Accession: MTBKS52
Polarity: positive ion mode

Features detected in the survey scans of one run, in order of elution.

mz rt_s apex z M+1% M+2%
532.495 852 9.1e0 - - -
158.961 853 2.5e1 - - -
464.427 853 1.4e1 - - -
244.888 853 1.4e1 - - -
574.526 853 1.1e1 - - -
512.498 853 1.1e1 - - -
663.455 853 1.0e1 - - -
183.960 854 1.9e1 - - -
566.566 854 1.9e1 - - -
534.501 854 1.5e1 - - -
453.756 854 9.7e0 - - -
154.963 854 2.9e1 - - -
480.455 854 2.0e1 - - -
536.524 854 1.4e1 - - -
110.016 855 4.4e1 - - -
101.073 855 3.0e1 - - -
604.584 855 1.5e1 - - -
243.886 855 4.4e1 - - -
142.990 855 2.6e1 - - -
548.506 855 1.6e1 - - -
154.975 856 3.1e1 - - -
137.966 856 2.4e1 - - -
522.498 856 1.4e1 - - -
636.645 856 1.1e1 - - -
108.962 856 1.0e1 - - -
596.609 857 1.3e1 - - -
456.450 857 1.0e1 - - -
442.441 857 9.1e0 - - -
575.411 857 1.5e1 - - -
186.980 858 5.6e1 - - -
552.550 858 2.0e1 - - -
117.958 858 1.2e1 - - -
291.890 858 1.1e1 - - -
101.007 858 1.1e1 - - -
115.967 859 3.2e1 - - -
478.443 859 2.3e1 - - -
440.416 859 1.1e1 - - -
158.965 859 2.6e1 - - -
256.907 859 1.3e1 - - -
389.816 859 9.1e0 - - -
578.552 860 1.7e1 - - -
113.964 861 3.5e1 - - -
553.551 861 1.1e1 - - -
247.882 861 9.1e0 - - -
165.991 861 2.6e1 - - -
606.593 861 1.5e1 - - -
526.418 861 1.4e1 - - -
572.517 861 1.3e1 - - -
188.979 861 1.3e1 - - -
428.420 861 1.1e1 - - -
574.533 862 1.6e1 - - -
591.569 862 1.0e1 - - -
124.960 862 9.1e0 - - -
114.076 862 9.1e0 - - -
241.885 862 3.9e1 - - -
142.987 862 3.1e1 - - -
490.435 862 1.6e1 - - -
530.461 862 1.4e1 - - -
101.508 863 1.6e1 - - -
602.560 863 1.3e1 - - -
484.467 863 1.3e1 - - -
100.956 863 9.1e0 - - -
514.531 863 9.1e0 - - -
165.987 863 2.7e1 - - -
534.490 863 1.8e1 - - -
576.556 863 1.5e1 - - -
186.980 864 5.1e1 - - -
546.492 864 1.8e1 - - -
592.593 864 1.7e1 - - -
128.952 864 1.6e1 - - -
114.013 864 1.2e1 - - -
440.416 864 1.2e1 - - -
154.971 865 3.8e1 - - -
646.626 865 1.9e1 - - -
619.578 865 1.1e1 - - -
154.965 866 2.6e1 - - -
144.986 866 2.1e1 - - -
245.876 866 2.0e1 - - -
524.515 866 2.0e1 - - -
570.462 866 1.3e1 - - -
140.996 866 5.8e1 - - -
540.560 866 1.6e1 - - -
493.466 866 1.4e1 - - -
101.009 866 1.4e1 - - -
355.279 867 3.3e1 - - -
142.992 867 2.6e1 - - -
608.614 867 1.9e1 - - -
516.443 867 1.2e1 - - -
454.442 867 2.2e1 - - -
604.574 867 1.7e1 - - -
163.988 867 1.3e1 - - -
399.312 868 3.6e1 - - -
492.460 868 2.6e1 - - -
590.577 868 2.4e1 - - -
568.574 868 2.0e1 - - -
158.961 868 1.9e1 - - -
291.896 868 1.1e1 - - -
250.864 868 1.0e1 - - -
111.972 868 1.0e1 - - -
564.553 868 2.2e1 - - -
341.276 868 9.1e0 - - -
110.018 869 4.4e1 - - -
284.909 869 2.7e1 - - -
245.881 869 2.2e1 - - -
550.518 869 2.1e1 - - -
156.988 869 1.1e1 - - -
496.487 869 2.4e1 - - -
138.976 869 1.7e1 - - -
507.478 869 1.0e1 - - -
113.015 870 4.2e1 - - -
100.011 870 2.6e1 - - -
582.581 870 2.0e1 - - -
544.495 870 1.4e1 - - -
630.593 870 1.0e1 - - -
522.501 870 2.5e1 - - -
592.569 870 1.6e1 - - -
593.574 870 1.1e1 - - -
478.442 871 1.8e1 - - -
145.958 871 3.9e1 - - -
137.964 871 2.2e1 - - -
620.608 871 1.7e1 - - -
554.547 871 1.5e1 - - -
101.007 871 1.5e1 - - -
540.553 872 2.4e1 - - -
560.511 872 1.8e1 - - -
490.445 872 1.8e1 - - -
186.976 872 4.9e1 - - -
492.465 872 2.7e1 - - -
507.486 872 1.6e1 - - -
607.589 872 1.1e1 - - -
146.980 872 1.0e1 - - -
505.456 872 1.0e1 - - -
440.431 873 1.4e1 - - -
140.997 873 5.5e1 - - -
468.446 873 2.4e1 - - -
313.907 873 1.7e1 - - -
563.531 873 1.2e1 - - -
114.016 873 1.0e1 - - -
520.483 874 2.4e1 - - -
158.962 874 2.0e1 - - -
495.460 874 1.5e1 - - -
183.960 874 1.6e1 - - -
648.647 875 1.5e1 - - -
558.491 875 1.4e1 - - -
115.968 875 3.1e1 - - -
494.798 875 1.3e1 - - -
535.491 875 1.0e1 - - -
482.467 876 3.0e1 - - -
306.887 876 1.1e1 - - -
243.886 876 6.1e1 - - -
113.017 876 4.1e1 - - -
504.451 876 2.3e1 - - -
578.556 876 2.2e1 - - -
554.569 876 2.2e1 - - -
438.394 876 1.3e1 - - -
676.671 876 1.2e1 - - -
186.978 877 5.4e1 - - -
506.482 877 3.3e1 - - -
546.493 877 2.7e1 - - -
608.595 877 1.7e1 - - -
354.928 877 1.2e1 - - -
576.544 878 2.4e1 - - -
518.464 878 2.3e1 - - -
137.970 878 2.3e1 - - -
158.965 878 2.1e1 - - -
565.542 878 1.1e1 - - -
491.448 878 9.6e0 - - -
355.271 878 9.1e0 - - -
616.566 878 2.1e1 - - -
660.632 878 1.7e1 - - -
481.463 878 1.6e1 - - -
544.491 878 1.3e1 - - -
584.462 878 9.8e0 - - -
447.250 879 3.1e1 - - -
548.514 879 2.7e1 - - -
568.577 879 2.3e1 - - -
540.543 879 2.1e1 - - -
624.652 879 1.7e1 - - -
286.909 879 1.7e1 - - -
551.531 879 1.3e1 - - -
644.622 879 1.1e1 - - -
496.484 879 3.4e1 - - -
536.514 879 3.0e1 - - -
604.572 879 2.4e1 - - -
284.905 879 2.2e1 - - -
617.596 879 1.0e1 - - -
526.528 880 2.2e1 - - -
178.992 880 1.9e1 - - -
440.421 880 1.3e1 - - -
480.447 880 3.7e1 - - -
578.567 880 2.8e1 - - -
142.993 880 2.5e1 - - -
399.305 880 1.6e1 - - -
619.599 880 1.4e1 - - -
524.511 881 3.3e1 - - -
608.608 881 2.8e1 - - -
659.282 881 2.3e1 - - -
454.442 881 1.8e1 - - -
553.536 881 1.4e1 - - -
497.483 881 1.3e1 - - -
561.532 881 1.3e1 - - -
101.509 881 1.3e1 - - -
470.465 881 2.1e1 - - -
183.963 881 1.5e1 - - -
654.336 881 1.2e1 - - -
533.480 881 1.1e1 - - -
483.472 882 1.5e1 - - -
291.887 882 1.3e1 - - -
588.547 882 2.8e1 - - -
616.589 882 1.5e1 - - -
507.475 882 1.4e1 - - -
635.635 882 1.2e1 - - -
508.491 883 4.3e1 - - -
520.485 883 3.7e1 - - -
574.530 883 2.2e1 - - -
138.972 883 2.2e1 - - -
110.519 883 1.2e1 - - -
504.459 883 2.7e1 - - -
566.560 884 2.7e1 - - -
355.286 884 1.3e1 - - -
505.255 884 3.9e1 - - -
492.457 884 3.5e1 - - -
137.964 884 2.3e1 - - -
636.634 884 2.3e1 - - -
630.585 884 1.9e1 - - -
622.624 884 1.9e1 - - -
593.573 884 1.7e1 - - -
467.460 884 1.2e1 - - -
707.492 884 1.0e1 - - -
534.506 885 3.8e1 - - -
506.469 885 3.7e1 - - -
606.589 885 3.1e1 - - -
634.620 885 2.4e1 - - -
270.100 885 1.1e1 - - -
545.472 885 1.1e1 - - -
117.964 885 1.0e1 - - -
508.482 885 4.3e1 - - -
562.533 885 3.0e1 - - -
178.988 885 2.0e1 - - -
577.563 885 1.5e1 - - -
256.914 885 1.3e1 - - -
534.496 886 4.8e1 - - -
628.587 886 1.5e1 - - -
482.464 886 3.4e1 - - -
468.458 886 3.2e1 - - -
602.561 886 3.1e1 - - -
138.973 886 2.8e1 - - -
635.627 886 1.8e1 - - -
495.477 886 1.8e1 - - -
156.993 886 1.6e1 - - -
672.644 886 1.3e1 - - -
494.801 886 1.2e1 - - -
564.538 887 3.2e1 - - -
596.605 887 2.6e1 - - -
619.597 887 1.7e1 - - -
607.589 887 1.6e1 - - -
674.633 887 1.5e1 - - -
213.888 887 9.1e0 - - -
243.884 887 5.8e1 - - -
496.477 887 3.5e1 - - -
592.583 887 3.4e1 - - -
537.524 887 1.9e1 - - -
465.262 888 4.4e1 - - -
606.600 888 3.7e1 - - -
540.551 888 3.1e1 - - -
620.601 888 2.9e1 - - -
576.540 888 2.6e1 - - -
146.980 888 2.1e1 - - -
658.629 888 1.3e1 - - -
561.518 888 1.2e1 - - -
578.555 888 3.1e1 - - -
608.612 888 3.1e1 - - -
594.597 888 2.9e1 - - -
504.449 888 2.7e1 - - -
632.610 888 2.7e1 - - -
514.524 888 1.8e1 - - -
482.471 889 5.0e1 - - -
522.502 889 4.3e1 - - -
506.478 889 4.3e1 - - -
478.432 889 2.1e1 - - -
624.643 889 2.1e1 - - -
286.903 889 1.7e1 - - -
114.015 889 1.4e1 - - -
146.986 889 9.8e0 - - -
447.258 889 3.3e1 - - -
551.530 889 1.6e1 - - -
501.368 889 1.5e1 - - -
547.516 889 1.3e1 - - -
520.487 890 4.1e1 - - -
634.620 890 2.1e1 - - -
507.474 890 1.5e1 - - -
561.498 890 1.2e1 - - -
242.890 890 1.0e1 - - -
103.960 890 1.0e1 - - -
552.552 890 3.9e1 - - -
588.549 890 2.2e1 - - -
239.887 890 1.5e1 - - -
128.955 890 1.1e1 - - -
468.451 891 3.5e1 1 43 -
493.460 891 1.9e1 - - -
519.475 891 1.2e1 - - -
538.526 891 4.1e1 - - -
606.589 891 3.4e1 - - -
485.484 891 1.4e1 - - -
540.542 892 3.3e1 - - -
539.186 892 1.6e1 - - -
633.620 892 1.5e1 - - -
250.870 892 1.2e1 - - -
468.457 893 2.9e1 - - -
686.490 893 9.1e0 - - -
566.556 893 3.9e1 - - -
574.528 893 3.7e1 1 41 -
554.569 893 2.8e1 - - -
100.954 893 1.0e1 - - -
730.727 893 9.1e0 - - -
465.259 894 3.1e1 - - -
165.992 894 2.9e1 - - -
568.578 894 2.8e1 - - -
523.502 894 2.5e1 - - -
286.909 894 2.3e1 - - -
507.485 894 2.3e1 - - -
539.541 894 2.1e1 - - -
499.502 894 1.2e1 - - -
542.546 894 1.1e1 - - -
520.482 894 5.6e1 - - -
544.492 894 2.7e1 - - -
497.493 894 2.3e1 - - -
137.968 894 2.2e1 - - -
702.683 894 1.5e1 - - -
492.451 895 3.8e1 - - -
623.627 895 2.3e1 - - -
144.984 896 4.7e1 - - -
480.459 896 3.9e1 - - -
578.565 896 3.8e1 - - -
498.504 896 3.3e1 - - -
470.460 896 2.2e1 - - -
555.565 896 2.1e1 - - -
185.986 896 1.7e1 - - -
666.686 896 1.3e1 - - -
536.513 896 5.8e1 - - -
522.494 896 4.8e1 - - -
634.631 896 3.1e1 - - -
154.972 896 2.9e1 - - -
114.017 896 2.0e1 - - -
286.904 896 2.0e1 - - -
589.561 896 1.4e1 - - -
546.504 897 4.5e1 - - -
550.533 897 4.5e1 - - -
593.588 897 2.7e1 - - -
313.906 897 2.7e1 - - -
183.961 897 2.1e1 - - -
674.646 897 2.1e1 - - -
476.411 897 1.4e1 - - -
113.514 897 1.1e1 - - -
636.625 897 2.9e1 - - -
101.967 897 1.6e1 - - -
566.569 898 4.7e1 - - -
482.461 898 4.5e1 - - -
576.547 898 4.4e1 - - -
564.545 898 4.4e1 - - -
616.583 898 3.2e1 - - -
138.977 898 2.9e1 - - -
163.991 898 1.6e1 - - -
153.959 898 1.0e1 - - -
311.247 898 1.0e1 - - -
534.510 898 5.4e1 1 41 -
506.473 898 4.6e1 - - -
480.449 898 4.4e1 - - -
568.571 898 3.6e1 - - -
650.657 898 2.0e1 - - -
549.511 898 1.8e1 - - -
649.634 898 1.8e1 - - -
505.454 898 1.6e1 - - -
183.966 899 2.9e1 - - -
636.646 899 2.8e1 - - -
478.435 899 2.4e1 - - -
533.484 899 2.1e1 - - -
507.274 899 2.0e1 - - -
355.282 899 1.0e1 - - -
594.603 899 4.0e1 - - -
553.561 899 2.4e1 - - -
647.631 899 2.0e1 - - -
614.544 899 1.6e1 - - -
188.980 899 1.3e1 - - -
585.503 899 1.3e1 - - -
594.589 900 4.6e1 - - -
550.523 900 4.3e1 - - -
466.439 900 3.1e1 - - -
680.667 900 1.3e1 - - -
526.519 900 4.6e1 - - -
588.545 900 4.0e1 - - -
518.473 900 3.7e1 - - -
456.452 900 1.3e1 - - -
109.518 900 1.3e1 - - -
546.502 901 4.6e1 - - -
521.487 901 2.7e1 - - -
502.442 901 1.4e1 - - -
102.508 901 9.1e0 - - -
634.627 901 5.0e1 - - -
590.567 901 4.5e1 - - -
